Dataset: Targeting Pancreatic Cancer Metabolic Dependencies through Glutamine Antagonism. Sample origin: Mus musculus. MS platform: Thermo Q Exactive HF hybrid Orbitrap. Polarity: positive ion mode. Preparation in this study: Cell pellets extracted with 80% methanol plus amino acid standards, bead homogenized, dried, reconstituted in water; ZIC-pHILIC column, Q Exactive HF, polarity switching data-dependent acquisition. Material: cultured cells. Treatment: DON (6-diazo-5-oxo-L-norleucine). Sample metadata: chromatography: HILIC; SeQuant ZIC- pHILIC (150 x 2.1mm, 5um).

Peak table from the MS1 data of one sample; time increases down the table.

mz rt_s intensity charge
77.994 422 6.4e4 -
91.030 422 6.1e4 -
121.884 422 5.9e4 -
121.904 422 5.8e4 -
78.025 422 5.3e4 -
121.881 422 5.0e4 -
78.026 422 4.3e4 -
160.025 422 4.3e4 -
121.859 422 3.9e4 -
121.924 422 3.6e4 -
130.086 422 3.5e4 -
121.864 423 1.6e5 -
136.062 423 9.7e4 -
78.030 423 8.2e4 -
240.108 423 6.8e4 -
200.054 423 5.9e4 -
200.237 423 5.8e4 -
362.085 423 4.8e4 -
294.154 423 4.3e4 -
755.536 423 3.7e4 -
121.887 424 2.1e5 -
136.988 424 1.8e5 -
78.019 424 1.5e5 -
77.996 424 1.4e5 -
181.009 424 5.1e4 -
205.118 426 4.5e4 -
78.020 427 1.1e5 -
125.107 427 6.8e4 -
262.164 427 6.8e4 -
212.828 427 4.2e4 -
312.127 427 3.8e4 -
790.557 427 3.4e4 -
212.151 428 2.0e5 -
137.395 428 4.2e4 -
487.380 428 3.2e4 -
170.096 428 3.2e4 -
124.087 429 7.2e4 -
183.004 429 4.0e4 -
268.140 431 2.3e5 -
78.020 431 1.1e5 -
